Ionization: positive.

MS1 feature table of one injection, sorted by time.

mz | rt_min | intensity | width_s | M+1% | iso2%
497.474 | 16.30 | 1.8e1 | 5 | - | -
715.195 | 16.30 | 1.6e1 | 9 | - | -
621.403 | 16.30 | 1.4e1 | 4 | - | -
543.430 | 16.30 | 1.2e1 | 3 | - | -
536.514 | 16.30 | 5.1e1 | 16 | - | -
591.565 | 16.30 | 3.5e1 | 4 | - | -
560.512 | 16.30 | 3.3e1 | 6 | - | -
575.514 | 16.30 | 3.0e1 | 3 | - | -
556.571 | 16.30 | 2.5e1 | 4 | - | -
217.110 | 16.30 | 2.1e1 | 8 | - | -
341.273 | 16.30 | 1.9e1 | 9 | - | -
424.368 | 16.30 | 1.9e1 | 7 | - | -
627.570 | 16.30 | 1.9e1 | 4 | - | -
509.476 | 16.30 | 1.6e1 | 7 | - | -
635.635 | 16.31 | 4.5e1 | 4 | - | -
664.659 | 16.31 | 4.3e1 | 14 | - | -
357.258 | 16.31 | 3.3e1 | 16 | - | -
686.641 | 16.31 | 3.1e1 | 15 | - | -
692.683 | 16.31 | 2.8e1 | 6 | - | -
651.630 | 16.31 | 2.5e1 | 5 | - | -
487.358 | 16.31 | 2.4e1 | 4 | - | -
511.493 | 16.31 | 2.1e1 | 7 | - | -
630.592 | 16.32 | 4.4e1 | 14 | - | -
674.654 | 16.32 | 3.5e1 | 9 | 54 | 106
539.524 | 16.32 | 2.6e1 | 4 | - | -
661.637 | 16.32 | 2.5e1 | 3 | - | -
384.340 | 16.32 | 2.0e1 | 3 | - | -
523.498 | 16.32 | 1.7e1 | 4 | - | -
543.569 | 16.32 | 1.1e1 | 6 | - | -
453.771 | 16.32 | 1.1e1 | 4 | - | -
672.635 | 16.33 | 2.9e1 | 4 | - | -
103.961 | 16.33 | 2.1e1 | 8 | - | -
407.332 | 16.33 | 1.9e1 | 3 | - | -
112.519 | 16.33 | 1.6e1 | 7 | - | -
482.402 | 16.33 | 1.4e1 | 4 | - | -
113.015 | 16.33 | 1.2e1 | 6 | - | -
740.707 | 16.33 | 1.0e1 | 5 | - | -
719.665 | 16.34 | 9.8e0 | 4 | - | -
596.606 | 16.35 | 5.4e1 | 10 | 53 | -
567.565 | 16.35 | 3.9e1 | 6 | - | -
520.474 | 16.35 | 3.0e1 | 5 | - | -
569.578 | 16.35 | 2.9e1 | 4 | - | -
649.648 | 16.35 | 2.5e1 | 5 | - | -
170.096 | 16.35 | 1.3e1 | 5 | - | -
519.457 | 16.35 | 1.2e1 | 4 | - | -
610.624 | 16.35 | 4.6e1 | 12 | - | -
406.331 | 16.35 | 4.4e1 | 9 | - | -
336.318 | 16.35 | 3.9e1 | 4 | - | -
546.486 | 16.35 | 3.2e1 | 4 | - | -
534.512 | 16.35 | 2.9e1 | 4 | - | -
707.492 | 16.35 | 1.7e1 | 4 | - | -
548.505 | 16.36 | 4.1e1 | 5 | - | -
575.523 | 16.36 | 2.8e1 | 4 | - | -
445.314 | 16.36 | 2.7e1 | 7 | - | -
525.526 | 16.36 | 2.3e1 | 3 | - | -
493.450 | 16.36 | 1.4e1 | 5 | - | -
691.526 | 16.36 | 1.4e1 | 5 | - | -
514.532 | 16.36 | 1.3e1 | 5 | - | -
583.591 | 16.37 | 3.2e1 | 6 | - | -
703.540 | 16.37 | 1.7e1 | 5 | - | -
124.090 | 16.37 | 1.5e1 | 4 | - | -
184.989 | 16.38 | 3.7e1 | 3 | - | -
565.549 | 16.38 | 3.6e1 | 3 | - | -
645.602 | 16.38 | 3.0e1 | 4 | - | -
598.524 | 16.38 | 2.6e1 | 3 | - | -
726.654 | 16.38 | 2.0e1 | 8 | - | -
521.482 | 16.38 | 1.9e1 | 4 | - | -
261.127 | 16.38 | 1.2e1 | 6 | - | -
562.531 | 16.39 | 4.4e1 | 7 | - | -
401.285 | 16.39 | 4.1e1 | 6 | - | -
563.533 | 16.39 | 2.7e1 | 6 | - | -
528.546 | 16.39 | 1.7e1 | 8 | - | -
756.718 | 16.39 | 1.1e1 | 5 | - | -
638.649 | 16.40 | 3.9e1 | 4 | - | -
628.569 | 16.40 | 3.4e1 | 9 | - | -
658.627 | 16.40 | 2.9e1 | 6 | - | -
531.444 | 16.40 | 2.1e1 | 3 | - | -
484.373 | 16.40 | 1.7e1 | 6 | - | -
671.602 | 16.40 | 1.6e1 | 5 | - | -
747.556 | 16.40 | 1.2e1 | 4 | - | -
147.934 | 16.40 | 9.1e0 | 7 | - | -
616.578 | 16.41 | 4.3e1 | 8 | - | -
633.605 | 16.41 | 3.1e1 | 7 | - | -
577.552 | 16.41 | 2.8e1 | 3 | - | -
533.470 | 16.41 | 1.8e1 | 5 | - | -
186.985 | 16.41 | 1.6e1 | 6 | - | -
393.301 | 16.41 | 1.5e1 | 7 | - | -
707.684 | 16.41 | 1.1e1 | 5 | - | -
674.641 | 16.41 | 3.3e1 | 5 | - | -
623.625 | 16.41 | 3.0e1 | 13 | - | -
534.491 | 16.41 | 2.8e1 | 5 | - | -
487.369 | 16.41 | 2.1e1 | 4 | - | -
639.663 | 16.41 | 1.9e1 | 5 | - | -
182.188 | 16.42 | 4.0e1 | 4 | - | -
139.986 | 16.42 | 3.2e1 | 3 | - | -
512.516 | 16.42 | 3.0e1 | 5 | - | -
141.988 | 16.42 | 1.7e1 | 5 | - | -
380.332 | 16.42 | 1.7e1 | 6 | - | -
410.356 | 16.42 | 1.2e1 | 5 | - | -
310.311 | 16.42 | 7.1e0 | 3 | - | -
